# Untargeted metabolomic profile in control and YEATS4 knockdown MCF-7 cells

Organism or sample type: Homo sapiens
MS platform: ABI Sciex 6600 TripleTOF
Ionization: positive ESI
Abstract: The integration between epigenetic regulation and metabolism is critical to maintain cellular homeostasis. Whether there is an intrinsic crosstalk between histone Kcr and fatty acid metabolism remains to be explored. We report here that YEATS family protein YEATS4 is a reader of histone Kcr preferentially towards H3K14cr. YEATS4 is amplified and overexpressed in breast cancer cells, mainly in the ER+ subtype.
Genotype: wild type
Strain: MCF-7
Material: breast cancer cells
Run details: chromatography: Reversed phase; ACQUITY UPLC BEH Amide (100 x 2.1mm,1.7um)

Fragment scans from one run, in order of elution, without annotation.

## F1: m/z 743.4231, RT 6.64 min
70.067|0.500  72.084|0.500  86.100|1.000  102.063|0.250  120.083|0.500
121.836|0.250  131.055|0.250  171.116|0.250  184.104|0.250  251.160|0.500
407.250|0.500  601.356|0.500  642.368|0.500  680.727|0.500

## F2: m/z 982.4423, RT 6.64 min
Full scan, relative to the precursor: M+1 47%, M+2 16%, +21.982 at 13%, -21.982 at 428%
84.906|0.010  93.860|0.010  199.078|0.010  232.090|0.010  236.014|0.010
244.121|0.010  264.023|0.010  267.894|0.010  306.325|0.010  642.383|0.020
691.328|0.090  938.415|0.020  963.529|0.020  982.436|1.000

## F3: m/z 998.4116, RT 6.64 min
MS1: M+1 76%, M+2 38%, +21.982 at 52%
111.851|0.052  184.948|0.052  237.864|0.052  242.884|0.052  259.874|0.052
299.883|0.052  301.865|0.052  340.198|0.052  691.332|0.105  707.290|0.105
980.388|0.105  982.185|0.157  982.445|1.000  998.420|0.693

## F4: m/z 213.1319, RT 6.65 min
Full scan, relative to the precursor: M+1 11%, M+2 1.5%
70.068|1.000  116.074|0.068

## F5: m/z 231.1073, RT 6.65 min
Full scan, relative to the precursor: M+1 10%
70.067|1.000

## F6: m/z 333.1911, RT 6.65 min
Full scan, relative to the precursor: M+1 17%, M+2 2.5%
60.045|0.191  84.083|0.777  102.062|0.205  112.046|0.193  129.105|1.000
130.090|0.509  136.066|0.182  137.072|0.122  147.117|0.409  169.070|0.122
186.131|0.171  187.112|0.107  204.141|0.416  333.192|0.167

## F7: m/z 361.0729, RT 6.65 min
84.083|1.000  88.042|0.292  100.043|0.100  101.109|0.133  122.076|0.133
129.106|0.583  130.089|0.644  147.117|0.493  158.097|0.100  187.114|0.100
204.141|0.100  209.098|0.100  226.126|0.185  262.153|0.240

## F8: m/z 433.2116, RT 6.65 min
70.064|0.800  71.086|0.400  84.091|0.200  88.044|0.200  98.988|0.200
100.046|0.200  126.060|0.600  147.116|0.400  179.054|0.400  204.096|0.400
213.094|1.000  226.130|0.400  230.125|1.000  361.192|0.400

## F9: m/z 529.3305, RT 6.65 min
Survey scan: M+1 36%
44.907|0.035  53.913|0.035  70.069|0.070  86.103|0.035  95.041|0.035
197.134|0.104  204.088|0.070  211.133|0.070  213.102|0.070  228.153|0.104
250.103|0.070  424.294|0.070  511.326|0.070  529.338|1.000

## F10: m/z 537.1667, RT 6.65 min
99.060|0.247  177.040|0.371  224.070|0.247  245.068|0.247  258.071|0.247
261.058|0.247  275.083|0.247  281.071|0.371  282.073|0.779  334.069|0.247
416.055|0.371  421.090|0.618  502.142|0.371  519.157|1.000

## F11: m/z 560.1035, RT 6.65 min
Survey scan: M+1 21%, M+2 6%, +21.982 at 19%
51.912|0.020  54.903|0.020  70.068|0.039  71.069|0.020  97.031|0.078
98.121|0.039  119.043|0.039  136.067|0.875  232.092|0.059  310.103|0.039
348.082|1.000  428.054|0.279  524.075|0.059  560.095|0.059

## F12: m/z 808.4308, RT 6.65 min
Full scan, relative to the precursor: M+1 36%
46.972|0.006  70.059|0.006  86.100|0.006  96.123|0.006  124.028|0.006
136.066|0.019  145.055|0.006  152.106|0.006  170.805|0.006  210.855|0.006
226.176|0.006  348.090|0.013  766.382|0.013  808.436|1.000

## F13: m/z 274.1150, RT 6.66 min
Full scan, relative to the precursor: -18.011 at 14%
44.047|0.106  56.051|0.106  76.039|0.106  84.048|0.213  99.059|0.425
102.058|0.106  104.112|0.106  125.074|1.000  153.074|0.532  169.065|0.843
171.088|0.425  181.064|0.425  183.996|0.213  199.078|0.668

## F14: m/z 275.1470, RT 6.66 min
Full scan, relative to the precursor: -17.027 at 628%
60.058|0.135  70.067|1.000  95.063|0.258  100.045|0.135  112.089|0.866
115.088|0.273  116.074|0.242  118.053|0.135  152.076|0.180  158.093|0.180
169.063|0.135  172.097|0.135  175.125|0.362  216.098|0.225

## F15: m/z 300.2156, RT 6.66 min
45.035|0.062  58.071|0.062  70.067|1.000  72.086|0.062  74.944|0.062
89.058|0.124  97.067|0.062  98.070|0.062  112.089|0.446  126.057|0.124
144.109|0.124  203.112|0.310  241.165|0.343  300.212|0.124

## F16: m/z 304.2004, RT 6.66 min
68.052|0.333  69.069|0.333  70.066|0.333  72.083|0.333  84.047|0.500
86.099|0.333  112.079|0.333  129.015|1.000  130.055|0.333  156.076|0.333
157.013|0.333  165.018|0.500  184.083|0.500  211.023|0.833

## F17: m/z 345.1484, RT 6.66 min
70.066|1.000  87.061|0.122  98.063|0.122  131.047|0.122  148.024|0.122
155.084|0.245  199.023|0.687  225.039|0.245  253.032|0.816  278.082|0.183
283.049|0.183  300.068|0.183  310.061|0.852  328.065|0.450

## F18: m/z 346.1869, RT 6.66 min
70.068|0.241  84.047|0.161  98.986|1.000  113.972|0.161  124.006|0.161
144.068|0.322  158.097|0.161  175.119|0.241  181.053|0.161  199.064|0.161
217.010|0.161  227.025|0.161  233.078|0.161  311.061|0.241

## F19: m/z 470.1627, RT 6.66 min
40.018|0.034  70.067|0.068  98.990|0.034  110.082|0.034  129.108|0.218
136.085|0.068  156.085|0.034  213.129|1.000  256.088|0.068  295.103|0.360
323.105|0.101  337.203|0.101  355.218|0.135  386.119|0.135

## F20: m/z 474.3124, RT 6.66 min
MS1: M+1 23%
70.068|0.029  74.062|0.043  84.082|0.043  129.108|0.121  130.093|0.043
143.122|0.043  171.123|0.029  186.126|0.029  189.171|0.090  227.116|0.029
230.157|0.072  263.155|0.043  456.303|0.043  474.306|1.000

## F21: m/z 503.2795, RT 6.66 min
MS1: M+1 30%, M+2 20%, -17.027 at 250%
70.070|0.056  84.048|0.056  112.074|0.056  114.054|0.056  118.153|0.056
129.105|0.056  168.005|0.056  184.089|0.056  198.975|0.056  258.119|0.112
356.170|0.112  370.028|0.112  486.253|0.223  503.283|1.000

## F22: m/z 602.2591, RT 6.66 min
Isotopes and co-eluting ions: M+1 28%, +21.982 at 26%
60.977|0.177  129.065|0.088  213.096|0.265  258.123|0.177  280.103|0.177
327.134|1.000  345.138|0.177  386.224|0.177  399.230|0.177  407.259|0.177
408.258|0.177  503.270|0.265  584.265|0.177  585.233|0.177

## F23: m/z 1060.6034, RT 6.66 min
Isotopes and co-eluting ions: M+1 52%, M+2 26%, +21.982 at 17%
83.932|0.044  143.996|0.044  151.960|0.087  223.271|0.044  230.788|0.087
266.706|0.044  310.127|0.044  319.913|0.044  325.938|0.044  327.134|0.087
338.164|0.044  345.817|0.044  602.352|0.131  1060.591|1.000

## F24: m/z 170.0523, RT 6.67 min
41.040|0.014  56.050|0.087  67.046|0.076  68.050|0.073  80.051|0.028
81.049|0.133  83.063|0.580  95.064|0.126  96.072|0.599  97.077|0.194
107.064|0.036  109.079|0.199  124.094|1.000  125.074|0.036

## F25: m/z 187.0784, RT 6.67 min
40.962|0.092  48.030|0.092  56.051|0.092  58.998|0.184  63.969|0.092
68.048|0.184  70.064|0.276  73.064|0.092  80.054|0.092  83.060|0.368
96.076|0.184  109.082|0.184  124.089|1.000  130.052|0.184

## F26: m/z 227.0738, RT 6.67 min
55.020|0.019  56.050|0.019  68.052|0.019  72.083|0.013  82.054|0.019
83.062|0.063  93.050|0.038  95.062|0.065  109.080|0.013  110.073|1.000
122.071|0.117  152.087|0.032  156.081|0.105  164.084|0.040

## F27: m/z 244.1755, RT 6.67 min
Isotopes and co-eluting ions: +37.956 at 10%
56.048|0.037  64.931|0.018  70.066|0.055  81.083|0.018  83.063|0.055
84.082|1.000  101.114|0.037  110.078|0.100  116.076|0.055  122.079|0.037
155.087|0.037  157.108|0.037  185.095|0.073  209.138|0.055

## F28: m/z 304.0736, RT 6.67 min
84.082|1.000  87.053|0.400  113.066|0.400  129.017|0.600  142.050|0.400
156.076|0.400  165.020|0.400  183.032|0.400  184.087|0.400  185.040|0.800
201.044|0.400  211.023|1.000  240.055|0.600  286.064|0.600

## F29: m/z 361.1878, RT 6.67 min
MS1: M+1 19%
70.030|0.044  84.084|1.000  88.041|0.574  100.037|0.087  129.108|0.497
130.087|0.327  147.114|0.426  199.116|0.065  209.106|0.065  215.076|0.065
226.123|0.218  245.125|0.065  262.151|0.209  361.192|0.143

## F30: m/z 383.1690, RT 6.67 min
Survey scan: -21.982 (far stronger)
57.987|0.250  84.083|0.750  86.100|0.500  88.028|0.250  116.053|0.250
129.109|0.250  130.088|0.250  136.070|0.250  147.114|0.500  166.056|0.250
237.060|0.500  255.066|1.000  361.179|0.500  383.164|0.500

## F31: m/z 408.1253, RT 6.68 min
65.896|0.333  70.068|1.000  71.073|0.333  71.957|0.333  76.022|0.667
78.976|0.333  102.001|0.667  114.039|0.667  156.083|0.667  176.048|0.667
201.114|0.667  217.072|0.667  243.048|0.667  261.066|1.000

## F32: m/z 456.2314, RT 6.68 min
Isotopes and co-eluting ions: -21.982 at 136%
42.052|0.250  56.036|0.250  60.911|0.250  65.062|0.250  70.067|1.000
109.935|0.250  116.071|0.250  155.086|0.500  179.110|0.250  181.026|0.250
213.118|0.500  227.116|0.250  341.165|0.750  374.047|0.500

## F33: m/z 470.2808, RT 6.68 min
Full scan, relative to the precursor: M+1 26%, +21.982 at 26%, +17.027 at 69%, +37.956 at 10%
70.067|0.110  104.109|0.073  112.038|0.037  116.073|0.110  129.106|0.110
213.131|1.000  238.078|0.073  240.145|0.073  256.097|0.073  295.100|0.147
337.197|0.147  341.238|0.110  355.205|0.110  386.108|0.110

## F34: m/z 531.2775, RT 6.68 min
70.071|0.155  72.084|0.309  105.005|0.155  129.108|0.155  159.114|0.155
187.112|0.155  213.129|0.232  244.167|0.232  274.899|0.155  312.177|0.155
355.207|0.155  434.138|0.155  472.208|0.155  531.270|1.000

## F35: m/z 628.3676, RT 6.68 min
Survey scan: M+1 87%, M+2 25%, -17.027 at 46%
81.095|0.076  90.071|0.076  96.027|0.076  104.104|0.076  159.080|0.076
228.144|0.076  242.002|0.076  243.157|0.076  268.105|0.076  272.045|0.076
278.771|0.076  458.433|0.152  531.267|0.152  628.375|1.000

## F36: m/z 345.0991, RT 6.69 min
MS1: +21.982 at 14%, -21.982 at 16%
70.066|0.191  127.091|0.255  136.066|0.191  152.035|0.191  173.100|0.514
199.025|0.568  226.075|0.191  279.077|0.191  283.051|0.318  296.101|0.191
300.083|0.318  310.058|1.000  328.081|0.191  345.097|0.555

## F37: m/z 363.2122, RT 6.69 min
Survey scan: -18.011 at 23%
40.955|0.333  70.067|1.000  74.885|0.333  84.083|0.667  86.099|0.333
87.098|0.333  100.021|0.333  108.045|0.667  129.113|0.667  173.098|0.667
213.135|0.667  345.083|0.667  346.178|0.667  363.212|0.667

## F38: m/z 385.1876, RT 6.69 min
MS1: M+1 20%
70.066|1.000  88.024|0.081  97.034|0.032  116.074|0.392  127.089|0.081
134.029|0.249  136.066|0.419  155.086|0.317  171.085|0.032  198.128|0.195
213.096|0.049  231.107|0.185  270.118|0.624  288.129|0.142

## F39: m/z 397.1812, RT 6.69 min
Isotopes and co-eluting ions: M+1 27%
70.066|0.049  72.046|0.037  97.030|0.024  100.080|1.000  116.071|0.024
120.054|0.061  121.052|0.061  136.071|0.049  155.089|0.024  215.080|0.024
231.102|0.024  250.105|0.061  265.067|0.024  270.125|0.024

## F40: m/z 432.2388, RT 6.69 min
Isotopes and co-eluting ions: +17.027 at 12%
100.078|0.269  116.077|0.179  129.109|0.179  136.066|0.179  175.128|0.269
186.127|0.179  213.094|0.179  215.056|0.179  240.110|0.179  252.101|0.179
269.135|0.179  285.077|0.179  286.160|0.179  432.240|1.000

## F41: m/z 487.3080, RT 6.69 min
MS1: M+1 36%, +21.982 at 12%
70.066|0.133  129.106|0.286  152.043|0.089  159.049|0.089  224.110|0.089
226.162|0.355  242.124|0.089  243.053|0.177  283.193|0.133  343.256|0.133
368.038|0.089  400.278|0.089  432.252|0.089  487.310|1.000

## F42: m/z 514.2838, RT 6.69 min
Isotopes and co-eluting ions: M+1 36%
83.950|0.058  86.103|0.058  95.130|0.058  112.055|0.058  129.108|0.058
136.061|0.058  206.063|0.174  226.149|0.116  399.202|0.116  406.882|0.116
417.220|0.116  417.470|0.116  487.304|0.232  514.283|1.000

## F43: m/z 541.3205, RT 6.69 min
46.988|0.333  97.958|0.333  122.910|0.333  129.106|0.667  154.160|0.333
168.058|0.333  200.148|0.667  213.125|1.000  233.128|0.333  268.780|0.667
285.067|0.333  329.199|0.667  514.295|1.000  541.324|0.667

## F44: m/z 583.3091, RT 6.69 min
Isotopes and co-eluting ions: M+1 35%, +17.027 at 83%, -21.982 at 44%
79.016|0.054  85.909|0.054  182.840|0.054  185.949|0.054  195.130|0.054
213.125|0.108  224.057|0.054  229.124|0.054  258.010|0.054  277.075|0.054
371.172|0.108  387.194|0.108  462.085|0.108  583.314|1.000

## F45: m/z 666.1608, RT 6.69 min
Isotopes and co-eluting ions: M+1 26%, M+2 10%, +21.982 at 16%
124.039|0.068  136.071|0.068  143.868|0.068  178.085|0.068  180.966|0.068
202.936|0.068  233.098|0.068  250.094|0.068  302.041|0.205  514.066|0.537
535.126|0.137  583.307|0.205  649.132|1.000  666.161|0.137

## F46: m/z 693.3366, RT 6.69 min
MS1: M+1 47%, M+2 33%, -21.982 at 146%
86.098|0.034  112.933|0.034  136.062|0.034  164.854|0.034  239.838|0.034
250.096|0.034  256.097|0.034  260.186|0.034  261.794|0.034  490.237|0.068
514.072|0.102  649.115|0.068  666.382|0.068  693.333|1.000

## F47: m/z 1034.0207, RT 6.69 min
182.178|0.079  189.134|0.040  204.080|0.040  209.940|0.040  235.283|0.040
336.896|0.040  347.751|0.040  578.339|0.079  579.333|0.159  580.341|0.119
581.330|0.079  657.279|0.079  693.336|0.198  1034.008|1.000

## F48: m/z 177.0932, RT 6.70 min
42.945|0.095  58.994|0.095  70.068|0.652  71.070|1.000  74.022|0.095
79.055|0.095  83.061|0.095  85.042|0.537  86.025|0.095  89.924|0.095
91.055|0.095  113.078|0.190  114.083|0.190  134.099|0.190

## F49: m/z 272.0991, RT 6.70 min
70.069|0.800  71.069|0.400  75.040|0.400  116.073|0.800  123.061|0.400
151.059|1.000  153.069|0.800  154.972|0.400  157.121|0.400  169.069|0.600
175.125|0.400  178.998|0.400  197.063|0.800  209.086|0.400

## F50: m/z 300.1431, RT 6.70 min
70.066|1.000  98.070|0.120  110.075|0.120  111.068|0.120  112.088|0.120
136.067|0.120  153.073|0.120  171.098|0.120  203.106|0.301  219.087|0.120
223.097|0.120  237.112|0.120  241.170|0.120  265.111|0.120

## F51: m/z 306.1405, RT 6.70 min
56.051|0.154  74.063|1.000  76.040|0.293  84.047|0.893  85.040|0.351
92.019|0.187  113.042|0.094  130.052|0.554  131.051|0.406  159.083|0.458
160.011|0.125  177.036|0.579  181.066|0.164  185.044|0.167

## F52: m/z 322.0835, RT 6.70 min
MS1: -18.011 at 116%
44.052|0.158  56.051|0.158  74.062|0.316  84.046|1.000  85.041|0.158
121.068|0.158  129.022|0.158  130.055|0.838  131.051|0.158  139.079|0.158
155.086|0.158  156.066|0.158  177.038|0.316  181.068|0.237

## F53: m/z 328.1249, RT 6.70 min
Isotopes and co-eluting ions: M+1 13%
70.068|0.830  85.029|0.269  110.079|0.269  130.053|0.269  152.044|0.269
156.075|0.269  167.083|0.269  181.062|0.269  191.053|0.404  199.074|1.000
266.087|0.404  283.106|0.539  310.113|0.404  311.086|0.404

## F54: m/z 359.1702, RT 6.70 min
70.067|1.000  88.078|0.352  115.052|0.098  116.073|0.195  127.090|0.244
129.105|0.098  130.052|0.098  141.108|0.098  148.063|0.098  155.088|0.146
169.105|0.098  175.129|0.098  205.096|0.098  341.132|0.146

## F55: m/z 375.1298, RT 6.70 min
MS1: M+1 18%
70.068|0.256  72.080|0.103  110.037|1.000  114.095|0.103  120.082|0.051
128.050|0.627  129.102|0.103  133.055|0.103  136.064|0.103  197.073|0.103
225.068|0.103  242.090|0.154  243.081|0.580  271.128|0.103

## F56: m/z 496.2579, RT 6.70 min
66.968|0.250  86.099|0.500  110.076|0.500  116.076|0.500  282.865|0.500
306.985|0.500  307.143|0.500  307.991|0.500  367.058|0.500  381.190|0.500
382.271|0.500  399.200|0.500  454.243|0.500  496.261|1.000

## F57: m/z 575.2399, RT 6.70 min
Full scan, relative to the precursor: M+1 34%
45.073|0.333  70.065|0.667  86.098|0.333  105.992|0.333  122.831|0.333
124.103|0.667  142.050|0.333  155.084|0.333  176.104|0.333  192.037|0.667
195.150|0.333  226.098|0.333  407.251|0.667  429.172|1.000

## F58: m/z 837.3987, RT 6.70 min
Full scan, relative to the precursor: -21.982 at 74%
48.990|0.169  75.075|0.169  142.878|0.169  169.892|0.169  192.160|0.169
229.133|0.169  327.287|0.169  329.279|0.169  330.090|0.169  348.040|0.169
374.301|0.169  409.964|0.169  575.261|0.339  837.403|1.000

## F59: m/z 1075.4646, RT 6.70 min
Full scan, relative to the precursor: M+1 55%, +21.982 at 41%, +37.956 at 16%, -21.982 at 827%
109.124|0.078  111.120|0.078  120.077|0.078  170.978|0.078  193.215|0.078
262.873|0.078  282.943|0.078  292.685|0.078  299.040|0.078  309.989|0.078
837.423|0.156  837.655|0.156  1057.423|0.156  1075.468|1.000

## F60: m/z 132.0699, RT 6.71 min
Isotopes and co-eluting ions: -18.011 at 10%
41.040|0.376  42.069|0.081  43.019|0.094  44.052|0.376  45.959|0.081
46.933|0.081  55.054|0.081  58.067|0.188  62.931|1.000  68.051|0.962
69.073|0.188  77.900|0.094  86.064|0.638  103.962|0.094

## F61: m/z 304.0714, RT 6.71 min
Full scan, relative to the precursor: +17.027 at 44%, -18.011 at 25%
68.051|0.027  70.066|1.000  84.047|0.046  85.031|0.027  86.061|0.036
129.017|0.036  130.057|0.027  132.073|0.055  156.069|0.027  165.018|0.027
175.021|0.036  184.080|0.027  185.044|0.036  211.027|0.046

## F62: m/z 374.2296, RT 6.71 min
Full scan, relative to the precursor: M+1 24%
87.056|0.203  136.067|0.271  173.091|0.135  212.113|0.135  215.120|0.135
225.100|0.135  237.102|0.135  282.163|0.135  287.159|0.135  295.113|0.135
299.190|0.135  317.214|0.135  327.720|0.135  374.228|1.000

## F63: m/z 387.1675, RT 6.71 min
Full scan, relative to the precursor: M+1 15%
46.066|0.012  60.081|0.035  86.098|0.058  98.035|0.012  98.990|0.023
123.057|0.012  125.002|0.046  127.090|0.012  129.078|0.023  130.057|0.012
132.142|0.012  184.076|1.000  195.117|0.023  374.230|0.023

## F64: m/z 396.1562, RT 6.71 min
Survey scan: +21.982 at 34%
84.050|0.019  92.050|0.038  102.061|0.019  120.046|1.000  130.063|0.019
168.069|0.019  184.078|0.066  196.072|0.019  214.078|0.047  231.107|0.019
241.089|0.019  259.098|0.047

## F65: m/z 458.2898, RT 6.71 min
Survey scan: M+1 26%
70.073|0.093  112.092|0.093  120.051|0.185  129.105|0.508  130.023|0.093
151.033|0.093  226.120|0.278  254.172|0.185  302.183|0.185  325.244|0.185
346.037|0.278  440.271|0.278  441.260|0.278  458.290|1.000

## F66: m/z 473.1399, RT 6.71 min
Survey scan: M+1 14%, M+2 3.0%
81.033|0.032  86.100|0.012  184.078|0.248  246.037|0.139  264.107|0.373
344.079|1.000

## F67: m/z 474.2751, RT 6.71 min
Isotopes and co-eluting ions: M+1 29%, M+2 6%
81.035|0.060  82.038|0.036  129.106|0.351  184.078|0.556  185.082|0.083
230.161|0.150  246.042|0.250  247.046|0.100  264.110|0.672  265.111|0.553
323.184|0.124  341.192|0.048  344.079|1.000  345.079|0.939

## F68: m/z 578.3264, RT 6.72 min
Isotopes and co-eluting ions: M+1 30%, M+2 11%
72.083|0.233  74.058|0.117  126.057|0.291  159.123|0.117  184.078|0.117
186.084|0.233  187.113|1.000  189.129|0.630  204.091|0.680  229.128|0.117
265.106|0.233  286.184|0.671  345.092|0.291  375.229|0.291

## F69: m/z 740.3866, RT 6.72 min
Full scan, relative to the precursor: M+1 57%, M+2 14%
72.082|0.091  126.052|0.091  144.070|0.091  186.084|0.091  187.118|0.091
189.127|0.228  204.095|0.379  286.181|0.228  366.154|1.000  375.231|0.846
390.206|0.091  489.280|0.136  578.329|0.438  740.380|0.283

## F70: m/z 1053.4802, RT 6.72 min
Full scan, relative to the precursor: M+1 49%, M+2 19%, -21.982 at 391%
173.161|0.018  204.099|0.018  286.155|0.018  289.178|0.018  293.257|0.018
312.369|0.018  318.996|0.018  366.148|0.054  375.240|0.054  401.235|0.018
578.332|0.036  740.373|0.036  762.353|0.072  1053.483|1.000

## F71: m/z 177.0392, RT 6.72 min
54.950|0.176  58.031|0.176  67.038|0.176  69.053|0.176  70.069|0.703
71.070|0.878  74.029|0.352  85.041|1.000  87.060|0.176  96.990|0.176
103.024|0.176  113.078|0.176  114.077|0.527  134.107|0.352

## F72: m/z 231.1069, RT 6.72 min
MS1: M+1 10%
70.068|1.000  71.073|0.013

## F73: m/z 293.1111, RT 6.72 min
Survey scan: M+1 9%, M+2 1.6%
56.049|0.022  60.046|0.026  74.062|0.055  86.063|0.088  88.041|0.080
102.058|0.045  104.072|0.020  114.057|0.130  132.069|1.000  160.066|0.545

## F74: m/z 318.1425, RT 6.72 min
56.054|0.015  60.048|0.015  70.065|0.023  74.062|0.049  84.048|0.023
86.060|0.088  88.040|0.055  101.048|0.015  102.061|0.052  104.078|0.015
114.056|0.134  132.069|1.000  160.066|0.600  209.058|0.023

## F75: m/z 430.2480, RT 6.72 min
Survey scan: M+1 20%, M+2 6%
70.070|0.024  84.086|0.047  116.072|0.035  122.078|0.047  129.106|1.000
169.102|0.047  186.130|0.707  279.155|0.047  297.164|0.182  301.204|0.035
315.180|0.059  333.184|0.035  370.050|0.035  430.247|0.111

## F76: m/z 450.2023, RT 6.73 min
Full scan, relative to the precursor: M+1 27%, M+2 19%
84.050|0.084  97.033|0.337  126.060|0.469  129.103|0.421  133.069|0.168
136.066|1.000  186.133|0.337  188.079|0.168  204.095|0.252  213.059|0.168
230.085|0.421  247.128|0.337  330.090|0.575  430.224|0.168

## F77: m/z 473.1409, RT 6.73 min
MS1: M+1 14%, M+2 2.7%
81.035|0.032  184.080|0.230  246.040|0.116  264.110|0.345  344.080|1.000
362.094|0.010

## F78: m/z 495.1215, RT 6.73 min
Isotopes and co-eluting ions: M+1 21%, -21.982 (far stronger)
81.035|0.176  86.097|0.069  136.066|0.046  137.064|0.069  184.080|0.199
246.042|0.220  264.107|0.499  268.016|0.093  306.983|0.227  312.056|0.046
325.001|0.046  344.077|1.000  366.060|0.229  384.082|0.069

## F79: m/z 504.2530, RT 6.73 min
97.032|0.425  126.057|0.168  136.063|1.000  141.107|0.168  175.010|0.112
204.095|0.112  213.127|0.112  214.045|0.225  243.055|0.112  250.099|0.112
284.136|0.225  301.165|0.225  306.988|0.112  366.057|0.112

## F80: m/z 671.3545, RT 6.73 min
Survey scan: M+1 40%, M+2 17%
45.913|0.136  60.965|0.136  64.083|0.136  97.034|0.272  122.879|0.136
136.066|0.136  169.932|0.136  195.117|0.136  203.966|0.272  204.937|0.272
300.164|0.408  468.266|1.000  503.258|0.680  550.697|0.272

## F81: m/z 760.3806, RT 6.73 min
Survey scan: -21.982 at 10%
117.129|0.250  122.941|0.250  160.881|0.250  170.844|0.250  183.960|0.250
219.195|0.250  221.867|0.250  242.241|0.250  332.164|0.750  343.030|0.500
401.235|0.500  429.236|1.000  659.223|0.500  671.356|0.750

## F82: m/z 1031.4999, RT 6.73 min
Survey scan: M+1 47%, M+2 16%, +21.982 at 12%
76.085|0.024  189.125|0.024  204.095|0.049  274.113|0.024  286.191|0.024
292.110|0.076  366.151|0.095  375.234|0.291  489.277|0.061  578.322|1.000
657.254|0.276  722.381|0.036  740.385|0.333  1031.485|0.655

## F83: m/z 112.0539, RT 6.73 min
40.926|0.107  42.035|0.125  42.911|0.107  43.024|0.125  52.019|0.125
58.052|0.125  67.034|0.251  68.016|0.125  69.044|0.251  70.046|0.125
94.043|0.251  95.026|1.000  105.845|0.125  112.057|0.125

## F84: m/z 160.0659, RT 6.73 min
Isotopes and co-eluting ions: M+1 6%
42.033|0.500  43.021|0.250  44.050|0.250  55.055|0.250  56.055|0.250
58.065|0.250  60.080|0.250  68.049|0.500  70.067|0.500  71.070|0.500
86.008|0.750  95.028|0.500  100.077|1.000  114.041|0.750

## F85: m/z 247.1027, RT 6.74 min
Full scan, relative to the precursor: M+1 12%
42.032|0.021  56.052|0.032  70.068|0.021  83.036|0.042  84.045|0.100
85.049|0.021  88.039|0.021  102.058|0.032  112.043|0.042  130.050|0.032
136.066|1.000  148.067|0.042  190.077|0.042  230.076|0.032

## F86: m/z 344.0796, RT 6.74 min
45.021|0.051  60.083|0.102  81.035|0.645  86.099|0.374  98.986|0.380
125.005|0.102  136.068|0.203  165.060|0.102  166.071|0.152  175.000|0.102
184.076|1.000  246.044|0.102  264.107|0.692  327.092|0.102

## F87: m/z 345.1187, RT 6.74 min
44.050|0.150  62.062|0.030  70.068|0.149  81.038|0.030  110.065|0.074
127.088|0.430  136.069|0.118  155.090|0.059  156.073|0.185  173.098|1.000
184.082|0.059  199.017|0.044  264.117|0.044  310.054|0.044

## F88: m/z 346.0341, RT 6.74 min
70.067|0.446  98.986|0.658  99.093|0.334  113.109|0.557  115.129|0.774
127.091|0.334  136.069|0.334  172.991|0.446  173.096|0.700  174.102|0.652
194.029|0.334  214.064|1.000  256.039|0.446  284.034|0.446

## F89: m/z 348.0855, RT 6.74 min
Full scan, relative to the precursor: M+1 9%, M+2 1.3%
97.032|0.048  136.066|1.000

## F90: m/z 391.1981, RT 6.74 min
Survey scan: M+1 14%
97.030|0.036  119.037|0.013  136.066|1.000  149.026|0.011

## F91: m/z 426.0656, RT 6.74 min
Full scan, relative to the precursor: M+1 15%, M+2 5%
97.030|0.085  136.066|1.000
